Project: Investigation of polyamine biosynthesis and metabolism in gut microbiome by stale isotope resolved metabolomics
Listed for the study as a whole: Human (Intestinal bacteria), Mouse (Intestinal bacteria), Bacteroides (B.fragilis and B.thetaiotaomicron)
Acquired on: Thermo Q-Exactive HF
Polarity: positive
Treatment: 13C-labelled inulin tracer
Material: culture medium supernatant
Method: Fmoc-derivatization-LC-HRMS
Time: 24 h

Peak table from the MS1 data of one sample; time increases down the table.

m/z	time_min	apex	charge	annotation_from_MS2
115.9642	0.57	8.4e6	-
117.9596	0.57	3.5e6	-
140.9511	0.57	3.1e6	-
158.0027	0.57	6.4e6	1
128.9508	0.57	3.2e6	1
89.0602	0.58	3.5e6	-
101.0600	0.59	7.0e6	1
223.0634	0.59	5.5e6	1
297.0822	0.59	4.5e6	-
299.0614	0.60	5.4e6	-
107.0494	0.61	2.1e7	1
99.0808	0.61	1.0e7	-
79.0548	0.61	3.1e6	1
153.1272	0.65	4.4e6	1
84.9602	0.66	5.2e6	-
104.0498	0.66	5.4e6	-
84.9602	0.68	7.2e6	-
125.9863	0.68	6.9e6	1
288.9216	0.70	1.5e7	1
220.9343	0.70	6.7e6	1
356.9088	0.70	4.2e6	1
90.9771	0.70	2.7e7	-
424.8962	0.70	5.0e6	1
155.0677	0.73	8.4e6	1
393.0825	0.73	4.6e6	1
301.1406	0.75	1.0e7	-
940.8177	0.76	3.8e6	-
90.9771	0.77	7.9e7	1
668.8686	0.79	4.4e6	-
226.9511	0.79	3.0e8	1
158.9639	0.79	8.4e7	1
90.9771	0.79	8.4e7	1
362.9257	0.79	6.2e7	1
906.8240	0.79	1.5e7	1
499.9040	0.79	3.9e6	1
567.8913	0.79	3.4e6	-
430.9133	0.80	8.2e7	-
294.9386	0.80	1.4e7	1
736.8559	0.80	6.4e6	1
702.8623	0.80	3.2e7	1
634.8751	0.80	3.1e7	1
566.8880	0.81	3.7e7	-
770.8496	0.81	2.6e7	1
838.8368	0.81	2.3e7	1
498.9006	0.81	4.3e7	-
974.8114	0.81	1.0e7	1
431.9166	0.81	6.3e6	1
804.8431	0.81	5.0e6	-
872.8305	0.81	4.5e6	1
172.0942	0.85	4.0e6	1
205.0680	0.86	6.1e6	1
104.0709	0.87	2.7e7	1	C4H10NO2+
136.0616	0.88	4.9e6	-
178.0085	0.89	4.6e6	1
295.9726	0.90	8.6e6	1
364.9939	0.92	3.7e6	1
104.0497	0.92	3.6e6	-
124.0393	0.93	4.2e6	-
159.9980	0.94	1.3e8	-
166.0722	0.94	7.5e6	1
161.0012	0.96	6.0e6	-
202.1799	0.97	8.9e6	1	4-Hydroxy-1-(2-hydroxyethyl)-2,2,6,6-tetramethylpiperidine, C11H23NO2 [M+H]+
104.0498	0.97	4.5e6	-
235.1186	0.97	3.2e7	1	C11H15N4O2+
257.1005	0.98	5.8e6	-
124.0394	0.99	7.2e6	-
571.0242	1.01	1.2e7	1
708.0324	1.01	3.4e6	1
297.0067	1.01	2.4e7	1
434.0155	1.01	2.3e7	1
123.0554	1.03	5.8e6	1	C6H7N2O+
101.0600	1.03	5.1e6	-
255.0188	1.05	3.2e6	-
116.0344	1.07	1.8e7	1
171.1490	1.09	1.6e7	1
156.1382	1.12	8.9e6	1
207.0738	1.12	6.5e6	1
212.1027	1.12	5.5e6	1
185.0919	1.13	3.4e7	1	C8H13N2O3+
234.0846	1.13	8.0e6	1	C9H13N3NaO3+
297.0821	1.13	4.0e6	-
221.0894	1.13	6.2e6	1
254.1608	1.13	5.9e6	1
173.0242	1.13	4.8e6	1
131.1623	1.14	3.7e6	-
199.1076	1.15	1.9e7	1
115.0391	1.16	2.8e7	1	C5H7O3+
170.0422	1.16	2.6e7	1	C5H9NNaO4+
148.0603	1.16	3.4e6	-
155.0813	1.16	4.5e7	1
267.0770	1.17	8.2e6	1
131.1623	1.17	4.1e6	-
86.0605	1.18	1.0e7	1
247.1149	1.19	8.4e6	1
101.0600	1.19	5.5e6	-
277.1269	1.20	2.4e7	1
238.1183	1.20	1.5e7	1	C11H16N3O3+
255.1448	1.20	8.8e6	1	C11H19N4O3+
169.0582	1.25	7.7e6	1
154.0473	1.26	9.1e6	1
245.0951	1.26	5.6e6	1
100.0396	1.27	3.2e6	1
101.0600	1.32	5.6e6	-
157.0971	1.33	8.8e6	1	C7H13N2O2+
169.0970	1.36	6.9e7	1
99.0808	1.36	7.0e6	-
107.0494	1.38	1.3e7	1
104.0498	1.39	5.8e6	-
101.0600	1.41	5.7e6	-
251.1499	1.42	1.9e7	1
131.1623	1.42	3.5e6	-
299.0614	1.43	4.5e6	-
100.0760	1.43	2.6e7	-
302.1958	1.44	3.3e6	1
101.0792	1.47	2.2e7	-
144.0806	1.47	3.2e6	-
100.0760	1.49	6.7e8	-
122.0577	1.51	2.3e7	1
104.0893	1.51	4.0e6	-
105.0927	1.51	2.5e7	-
199.1439	1.51	2.0e7	-	C10H19N2O2+
100.0760	1.52	7.8e8	1
221.1257	1.52	3.1e6	1	C10H18N2NaO2+
100.0761	1.55	6.3e8	-
131.1623	1.60	4.1e6	-
158.0027	1.63	3.5e6	1
189.1506	1.65	5.8e6	1
191.1573	1.65	4.6e6	1
219.0973	1.67	5.0e6	1	C8H15N2O5+
101.0600	1.75	5.4e6	-
201.1232	1.76	2.6e7	1
270.1921	1.77	3.4e6	-	C12H24N5O2+
195.1127	1.83	1.4e7	1	C10H15N2O2+
101.0600	1.85	5.3e6	-
239.1485	1.85	3.2e6	1
215.1388	1.89	1.6e7	1	C10H19N2O3+
107.0494	1.92	1.3e7	-
101.0600	1.92	5.4e6	-
171.1126	1.94	1.1e7	1
107.0494	2.01	1.2e7	-
101.0600	2.01	5.3e6	-
101.0600	2.11	5.6e6	-
223.0633	2.12	5.2e6	-
201.1232	2.15	4.0e6	1
316.2115	2.16	7.8e6	-	C16H30NO5+
131.1627	2.17	3.2e6	-
171.1126	2.22	7.9e6	-
101.0600	2.23	5.6e6	-
107.0494	2.24	1.3e7	-
155.0814	2.25	7.6e6	1	C7H11N2O2+
203.0847	2.25	4.2e6	1	C8H15N2O2S+
146.0599	2.31	3.3e6	1	C9H8NO+
201.1232	2.37	1.9e7	1
101.0600	2.46	5.4e6	-
261.1231	2.52	1.4e8	1
283.1050	2.52	1.3e7	1
104.0498	2.54	5.5e6	-
115.0391	2.55	8.9e6	1
235.1074	2.55	3.2e6	1
171.1126	2.57	1.6e7	-
114.0915	2.66	7.1e6	-
130.1590	2.73	5.3e7	1	C8H20N+
101.0600	2.75	5.6e6	-
261.1230	2.79	1.1e8	-	cyclo(tyrosyl-prolyl), C14H16N2O3 [M+H]+
215.1387	2.79	3.2e6	-	C10H19N2O3+
262.1263	2.80	1.6e7	-
283.1049	2.82	1.2e7	1
197.1283	2.83	1.5e8	1
101.0600	2.83	5.5e6	-
107.0494	2.84	1.3e7	-
104.0497	2.84	5.3e6	-
101.0600	2.85	5.5e6	-
104.0497	2.88	5.5e6	-
101.0600	2.92	5.6e6	-
316.2114	2.97	1.5e7	1	C16H30NO5+
235.1073	2.97	4.8e6	-
130.0499	3.01	2.1e7	1
162.0759	3.01	9.8e6	1	C6H12NO4+
205.0968	3.01	3.1e6	1	C11H13N2O2+
101.0600	3.03	5.5e6	-
101.0600	3.07	5.6e6	-
233.1128	3.12	4.6e6	-	C9H17N2O5+
101.0600	3.21	5.5e6	-
300.1983	3.21	6.2e6	2
229.1002	3.23	6.8e7	1
344.2274	3.23	5.9e6	1	C14H30O8 [M+NH4]+
181.0969	3.24	7.6e6	1	C9H13N2O2+
272.1852	3.25	3.4e6	1	C14H26NO4+
172.0425	3.27	4.9e6	1	C7H10NO2S+
101.0600	3.28	5.4e6	-
101.0600	3.35	5.4e6	-
185.1283	3.36	2.1e7	1
114.0915	3.41	4.6e6	1
107.0494	3.43	1.2e7	-
300.1984	3.44	6.6e6	2
300.2164	3.45	5.9e6	1
229.1002	3.51	2.8e7	1
181.0969	3.51	1.9e7	1	C9H13N2O2+
185.1283	3.56	2.1e7	-
388.2534	3.56	7.4e6	1
107.0494	3.58	1.2e7	-
134.0544	3.61	3.7e6	-
263.1386	3.61	3.1e6	1
296.1883	3.64	5.4e6	-
294.1727	3.67	3.6e7	-
293.1693	3.67	1.0e7	-
101.0600	3.72	5.3e6	-
416.2273	3.76	3.4e6	1	C20H34NO8+
350.2062	3.78	3.3e6	2
277.1544	3.79	8.1e6	1
219.1125	3.80	4.4e6	1	C12H15N2O2+
432.2798	3.81	6.1e6	-
307.1495	3.81	3.4e6	1
101.0600	3.83	5.3e6	-
262.0917	3.83	4.3e6	1	C10H16NO7+
292.1570	3.90	6.0e6	-
101.0600	3.92	5.2e6	-
101.0600	3.94	5.3e6	-
476.3060	3.99	4.2e6	1
101.0600	4.05	5.2e6	-
101.0600	4.08	5.4e6	-
211.1438	4.09	1.3e8	1
198.1275	4.21	6.5e6	1	C14H16N+
107.0494	4.22	1.2e7	-
242.1535	4.28	3.6e7	1	C16H20NO+
246.1878	4.29	1.2e7	-
217.1897	4.29	6.9e6	-
245.1845	4.29	3.6e6	-
235.2002	4.29	3.1e6	-
211.1438	4.29	5.3e7	1
264.1984	4.29	1.1e7	-
327.2666	4.29	4.7e6	1
169.1412	4.29	3.2e6	-
263.1950	4.29	3.2e6	-
104.0497	4.30	3.8e6	-
101.0600	4.31	5.4e6	-
104.0497	4.32	3.5e6	-
104.0497	4.36	3.9e6	-
245.1280	4.37	2.8e8	1
267.1099	4.37	3.7e6	1
134.0544	4.39	4.5e6	-
101.0600	4.40	5.5e6	-
240.0630	4.41	6.1e6	1
134.0545	4.41	6.0e6	-
134.0599	4.42	2.5e7	1
430.2429	4.42	7.5e6	1
390.1652	4.43	8.7e6	-	C19H24N3O6+
435.2232	4.44	6.3e6	1
284.1390	4.51	7.2e6	1	cyclo(L-Trp-L-Pro), C16H17N3O2 [M+H]+
104.0497	4.60	4.0e6	-
350.1493	4.62	3.5e6	1
245.1281	4.64	1.3e8	1
104.0497	4.66	3.8e6	-
258.0194	4.72	5.0e6	1
256.0127	4.72	3.4e6	1
101.0600	4.73	5.1e6	-
104.0498	4.73	3.3e6	-
101.0600	4.78	4.8e6	-
107.0494	4.79	1.1e7	1
104.0498	4.79	4.2e6	-
213.1595	4.83	9.5e6	1
284.1391	4.83	8.4e6	1	cyclo(L-Trp-L-Pro), C16H17N3O2 [M+H]+
218.2112	4.87	4.7e6	1
174.1851	4.89	3.6e6	1
104.0498	4.89	3.6e6	-
135.0803	4.90	6.2e6	1	C9H11O+
299.1486	4.90	5.4e6	1
344.2063	4.90	4.4e6	1
165.0756	4.90	4.1e6	1	C6H13O5+
101.0600	4.93	4.9e6	-
104.0498	4.94	3.6e6	-
104.0498	5.00	3.5e6	-
262.2374	5.00	3.3e6	1
101.0601	5.01	5.1e6	-
107.0494	5.08	1.1e7	-
301.2513	5.10	3.5e6	-
163.1327	5.10	3.1e6	1
104.0498	5.12	3.9e6	-
214.0497	5.13	4.5e7	1
247.1438	5.15	5.1e6	1
146.0600	5.15	4.9e6	1	C9H8NO+
134.0544	5.16	3.9e6	-
104.0498	5.19	3.4e6	-
130.1590	5.23	7.8e7	-	C8H20N+
595.3485	5.26	3.2e6	1
101.0601	5.26	5.2e6	-
272.0351	5.29	6.4e6	1
107.0494	5.30	1.2e7	-
130.0652	5.41	3.4e6	-
104.0498	5.41	3.3e6	-
107.0494	5.42	1.2e7	-
91.0547	5.42	6.5e6	1
101.0600	5.42	5.2e6	-
176.0704	5.42	5.1e6	1
338.0962	5.42	3.2e6	1
276.1622	5.43	1.3e7	-
275.1587	5.43	3.8e6	-
245.1281	5.51	5.7e6	1
104.0498	5.55	3.4e6	-
278.1778	5.56	3.9e7	-
277.1745	5.56	1.1e7	-
104.0498	5.58	3.3e6	-
280.1935	5.59	1.1e7	-
279.1901	5.59	3.4e6	-
262.1829	5.60	3.3e6	-
107.0494	5.64	1.2e7	-
104.0498	5.64	3.3e6	-
101.0600	5.66	5.2e6	-
340.1651	5.67	9.8e6	1
312.1589	5.71	3.4e6	1	C19H22NO3+
266.0875	5.74	3.1e6	1
325.1906	5.77	4.5e6	1	C20H25N2O2+
101.0600	5.78	5.0e6	-
107.0494	5.84	1.1e7	-
101.0600	5.84	5.2e6	-
246.2424	5.93	4.3e6	1	C14H32NO2+
107.0494	5.98	1.2e7	1
104.0498	5.98	3.4e6	-
101.0600	5.98	5.2e6	-
414.1428	6.00	5.4e6	1
107.0494	6.03	1.1e7	-
101.0600	6.04	4.9e6	-
107.0494	6.04	1.1e7	-
212.1643	6.04	3.2e6	1	C12H22NO2+
101.0600	6.06	5.0e6	-
107.0494	6.08	1.1e7	-
101.0600	6.08	5.5e6	-
259.1438	6.14	5.7e6	1
130.1590	6.15	1.1e8	-	C8H20N+
190.0861	6.15	9.0e6	1
104.0498	6.18	3.7e6	1
104.0498	6.22	3.6e6	-
101.0601	6.22	5.3e6	-
133.0647	6.27	3.2e6	1	C9H9O+
130.1590	6.30	1.1e8	-	C8H20N+
107.0494	6.31	1.1e7	1
101.0600	6.41	4.9e6	-
107.0494	6.44	1.1e7	-
101.0600	6.46	5.2e6	-
107.0494	6.54	1.1e7	-
101.0600	6.54	5.2e6	-
101.0600	6.61	4.9e6	-
266.1723	6.62	3.4e6	1
226.1799	6.63	2.5e7	1	C13H24NO2+
244.1904	6.63	9.3e6	1
101.0600	6.67	5.2e6	-
207.1412	6.70	4.5e6	1
101.0600	6.74	5.2e6	-
274.2737	6.79	2.7e7	1
163.0388	6.81	8.5e6	1
248.2036	6.82	7.9e6	-
219.2054	6.82	4.8e6	-
230.2476	6.83	1.1e7	1
318.2999	6.83	1.3e7	1
101.0600	6.86	5.2e6	-
101.0600	6.93	4.9e6	-
416.1545	6.93	3.8e6	1
268.1441	6.96	3.9e6	1	C16H18N3O+
104.0497	6.98	3.3e6	-
101.0600	7.00	5.1e6	-
328.1538	7.04	6.1e6	1	C19H22NO4+
288.2893	7.04	1.2e8	1
207.1225	7.04	1.4e7	1	C9H19O5+
171.1014	7.04	6.6e6	1
189.1119	7.04	5.5e6	-	C9H17O4+
400.2688	7.04	4.1e6	1
377.1928	7.04	3.7e6	1
355.2109	7.05	8.0e6	1
153.0908	7.05	3.5e6	-
244.2631	7.07	3.5e6	1	C15H34NO+
101.0600	7.08	5.0e6	-
344.1311	7.13	2.2e7	1	C19H22NO3S+
389.1887	7.13	3.2e6	1
101.0600	7.17	5.2e6	-
434.2070	7.19	8.5e6	1	C25H28N3O4+
87.0445	7.22	3.2e6	-
101.0600	7.23	5.2e6	-
107.0494	7.23	1.2e7	-
87.0445	7.26	3.2e6	-
101.0600	7.30	5.1e6	-
101.0600	7.34	5.2e6	-
225.1958	7.40	2.1e7	1
180.1745	7.40	4.3e6	1
130.1590	7.42	1.5e8	1	C8H20N+
192.1381	7.46	6.9e6	1	C12H18NO+
228.1955	7.52	1.0e7	1	C13H26NO2+
107.0494	7.55	1.2e7	-
99.0808	7.55	7.5e6	-
153.1272	7.55	3.2e6	-
104.0497	7.55	3.3e6	1
337.1540	7.56	7.5e6	-
101.0600	7.59	4.9e6	-
78.0191	7.60	1.8e7	-
99.0807	7.62	6.5e6	-
134.0446	7.63	1.6e7	-	C4H8NO4+
401.1700	7.64	2.1e7	1
179.0853	7.66	1.6e9	1
356.1122	7.66	4.3e8	1	C19H18NO6+
178.0345	7.66	1.1e8	1
78.0191	7.66	5.4e7	1
